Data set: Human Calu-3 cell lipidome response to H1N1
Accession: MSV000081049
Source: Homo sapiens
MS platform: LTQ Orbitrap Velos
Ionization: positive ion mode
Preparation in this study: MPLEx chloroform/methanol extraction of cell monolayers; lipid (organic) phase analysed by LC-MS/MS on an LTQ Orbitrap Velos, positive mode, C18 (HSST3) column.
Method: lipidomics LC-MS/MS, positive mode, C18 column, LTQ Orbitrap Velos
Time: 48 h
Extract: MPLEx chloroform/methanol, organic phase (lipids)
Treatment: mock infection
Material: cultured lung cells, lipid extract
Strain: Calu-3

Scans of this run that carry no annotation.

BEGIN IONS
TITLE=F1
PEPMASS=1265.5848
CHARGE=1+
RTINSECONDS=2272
643.3552 56
644.3146 100
645.3083 60
646.0748 2
END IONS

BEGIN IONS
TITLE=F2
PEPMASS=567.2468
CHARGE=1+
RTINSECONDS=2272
216.1431 6
223.0489 8
224.0520 11
279.1078 4
280.1154 5
281.1158 7
377.0876 13
378.0904 18
379.0918 18
454.1185 5
455.1220 13
510.1787 8
511.1830 28
567.2455 100
END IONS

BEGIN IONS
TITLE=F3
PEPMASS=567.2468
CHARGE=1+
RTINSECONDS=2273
215.1937 5
271.1983 7
272.1666 6
280.2007 5
335.1307 4
336.3408 10
337.1961 7
378.1587 8
379.1858 6
391.2450 4
455.2953 3
510.2577 21
511.2899 100
512.2660 3
END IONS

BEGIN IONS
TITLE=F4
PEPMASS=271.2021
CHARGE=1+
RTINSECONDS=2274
149.1153 4
159.1449 37
215.1564 100
215.9639 18
END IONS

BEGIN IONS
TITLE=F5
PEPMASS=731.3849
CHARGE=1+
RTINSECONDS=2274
111.0539 11
111.0906 17
124.0606 5
149.9640 5
184.0707 100
185.0746 10
271.2013 7
321.2179 5
388.3844 5
418.6595 5
453.1076 5
509.1620 8
527.0969 5
643.2827 15
END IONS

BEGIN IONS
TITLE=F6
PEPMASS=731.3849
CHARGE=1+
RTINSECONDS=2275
392.4088 65
621.5691 80
623.1959 100
629.0311 14
643.5044 22
701.7313 57
713.3457 37
728.2834 48
END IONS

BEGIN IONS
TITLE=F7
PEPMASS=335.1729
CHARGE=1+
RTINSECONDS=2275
159.0785 2
193.0386 1
205.0390 1
215.1403 3
223.0489 10
243.1713 8
265.1320 1
271.2021 7
277.1317 2
279.1110 12
281.1267 1
283.1422 7
295.1422 5
335.1729 100
END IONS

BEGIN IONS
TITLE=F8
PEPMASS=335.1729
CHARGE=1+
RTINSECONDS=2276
193.0557 4
204.9556 5
213.1175 2
215.1653 7
223.0622 23
231.1960 2
243.2292 47
253.2152 5
269.0594 2
271.2676 30
277.1164 13
279.0345 100
281.0688 8
305.1747 3
END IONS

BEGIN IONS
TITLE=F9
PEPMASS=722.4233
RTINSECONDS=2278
100.1109 56
101.1142 18
102.0646 2
102.0902 39
102.1265 39
124.9977 1
133.0841 2
184.0708 100
185.0739 12
186.0747 4
529.9649 2
621.2993 3
623.3088 2
699.1056 1
END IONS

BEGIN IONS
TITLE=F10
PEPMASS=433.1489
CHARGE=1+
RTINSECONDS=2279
91.0532 7
98.9831 15
147.1150 88
151.0136 8
161.1305 10
163.0135 12
215.1402 9
223.0490 17
226.9839 6
244.9942 100
279.1108 6
321.0247 29
377.0870 32
433.1487 85
END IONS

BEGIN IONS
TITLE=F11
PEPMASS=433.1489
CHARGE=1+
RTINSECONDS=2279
146.9821 1
150.8978 2
159.0602 2
162.9681 1
205.0528 2
215.1822 8
216.8049 1
222.8831 9
227.0876 1
244.9799 11
279.0999 34
320.9932 28
377.0441 100
377.8423 1
END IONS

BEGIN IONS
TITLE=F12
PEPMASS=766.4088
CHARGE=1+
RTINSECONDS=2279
102.9001 2
128.1054 100
133.0840 3
146.1157 51
159.1472 2
184.0708 96
185.0733 3
194.1734 2
453.0911 2
499.3354 2
509.1636 2
572.2332 2
630.8873 2
708.6230 2
END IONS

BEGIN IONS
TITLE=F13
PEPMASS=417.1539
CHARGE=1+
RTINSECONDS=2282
117.0086 6
147.0187 13
147.1149 40
161.1304 5
165.0290 10
189.1611 3
210.9890 4
215.1402 7
223.0489 9
228.9994 43
279.1107 7
305.0298 9
361.0919 17
417.1536 100
END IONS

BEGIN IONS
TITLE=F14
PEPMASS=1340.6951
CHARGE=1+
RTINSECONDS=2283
367.2386 4
450.4093 4
630.1707 4
659.1757 4
663.1899 11
719.3027 100
720.2997 91
766.1543 3
940.7246 6
1255.2858 7
1281.3777 5
1284.3154 6
1296.7739 11
1302.5391 5
END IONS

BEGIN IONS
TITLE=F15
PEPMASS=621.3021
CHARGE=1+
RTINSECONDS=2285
215.1230 4
223.0255 1
241.1750 7
243.1815 2
271.1669 13
279.0956 5
335.1580 20
377.0744 1
433.1711 10
453.1324 4
509.2213 41
565.2676 100
565.8908 4
END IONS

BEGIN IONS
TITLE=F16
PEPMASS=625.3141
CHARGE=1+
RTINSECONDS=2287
147.1151 21
148.1185 28
149.1216 11
244.9941 8
245.9979 7
246.9987 19
323.0306 6
379.0927 10
380.0951 12
434.1512 9
435.1544 37
436.1569 64
437.1593 37
625.3149 100
END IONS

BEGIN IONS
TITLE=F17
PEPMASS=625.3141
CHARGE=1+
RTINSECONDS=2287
211.1888 13
242.2575 12
267.1833 11
272.2325 11
337.2817 15
341.3697 16
379.2001 17
434.2936 14
436.2833 60
512.3109 29
513.2050 38
568.4098 20
569.3331 100
570.4196 12
END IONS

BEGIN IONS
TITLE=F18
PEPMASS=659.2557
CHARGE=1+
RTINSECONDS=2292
161.0781 36
231.0126 23
283.2434 36
300.9856 29
303.3461 87
321.3214 100
329.2579 36
377.3332 50
417.4165 84
538.4142 20
603.1844 50
640.4631 21
641.7239 59
642.7055 64
END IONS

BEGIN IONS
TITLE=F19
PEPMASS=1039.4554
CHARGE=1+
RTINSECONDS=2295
418.2591 28
575.9044 20
658.5335 27
660.8345 15
722.5834 14
839.7480 15
917.4065 30
965.3927 29
995.5177 39
996.7897 49
1020.8242 67
1021.5765 21
1022.9517 27
1039.4579 100
END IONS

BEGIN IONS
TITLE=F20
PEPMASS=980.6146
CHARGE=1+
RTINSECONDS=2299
424.9947 36
465.0666 89
506.3804 33
595.2706 100
643.3601 24
702.0908 67
896.0751 33
951.2595 46
971.2054 50
END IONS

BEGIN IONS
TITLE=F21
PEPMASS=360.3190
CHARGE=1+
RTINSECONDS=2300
97.1111 1
147.0447 16
165.0957 3
215.2664 1
223.0828 15
225.2365 2
229.0694 6
239.0282 2
273.7838 2
287.0875 3
305.0363 100
305.7815 6
313.2087 4
331.1073 8
END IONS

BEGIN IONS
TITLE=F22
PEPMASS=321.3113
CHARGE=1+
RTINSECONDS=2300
95.0845 9
97.1002 12
109.1000 9
111.1156 8
121.0997 4
123.1154 6
135.1152 6
137.1308 3
147.0188 3
149.1306 4
223.0489 7
241.0593 3
303.3011 18
321.3112 100
END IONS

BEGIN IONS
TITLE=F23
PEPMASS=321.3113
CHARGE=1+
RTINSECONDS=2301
69.0566 2
109.1352 4
135.1128 6
163.1410 2
179.0441 2
191.2298 3
205.1871 2
208.9869 7
211.0330 14
223.0263 8
239.2126 2
242.0960 2
265.2266 2
303.3535 100
END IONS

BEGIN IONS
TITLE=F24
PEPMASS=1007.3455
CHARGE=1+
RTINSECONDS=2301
299.0218 3
315.0529 20
333.0630 11
423.0132 2
433.1139 2
441.0237 1
463.0438 32
479.0740 100
481.0530 3
497.0847 11
643.0961 2
731.1978 1
895.2219 18
END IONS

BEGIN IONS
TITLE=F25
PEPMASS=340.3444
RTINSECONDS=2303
200.0883 3
213.1229 4
226.2592 3
235.2586 4
246.2281 3
250.1741 4
255.2644 3
269.2769 3
284.2086 4
297.3574 7
305.3071 59
312.2628 3
322.2012 6
323.3860 100
END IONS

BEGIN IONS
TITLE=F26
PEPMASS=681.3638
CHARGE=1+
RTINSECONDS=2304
326.3290 11
397.2156 11
447.3637 11
496.4960 13
583.4938 12
603.4766 13
621.3884 100
622.3921 47
623.4317 18
625.6878 15
652.5189 16
654.1459 13
663.5342 63
664.3999 21
END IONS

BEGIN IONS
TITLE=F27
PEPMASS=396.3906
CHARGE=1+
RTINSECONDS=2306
131.0839 5
141.0082 5
141.0680 9
143.0836 9
147.0187 16
159.0783 24
175.0131 9
183.0180 5
187.0281 5
195.0544 11
205.0384 11
223.0487 100
239.0436 6
241.0592 25
END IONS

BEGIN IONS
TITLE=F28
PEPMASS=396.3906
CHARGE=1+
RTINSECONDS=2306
153.1527 1
159.1455 4
174.9768 4
223.0283 100
239.1000 1
241.0392 21
303.0304 2
317.0852 1
326.1876 1
330.2668 1
379.3774 2
END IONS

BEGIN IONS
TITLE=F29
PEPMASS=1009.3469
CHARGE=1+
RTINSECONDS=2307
317.0512 4
335.0621 2
464.0473 1
465.0414 7
479.0742 9
480.0783 11
481.0728 79
498.0883 1
499.0829 9
522.0958 1
645.0953 3
733.1979 4
896.2235 7
897.2207 100
END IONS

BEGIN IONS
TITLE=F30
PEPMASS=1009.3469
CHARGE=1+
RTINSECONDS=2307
896.3158 5
897.2965 24
951.6222 3
952.3806 18
953.3109 100
953.9562 4
END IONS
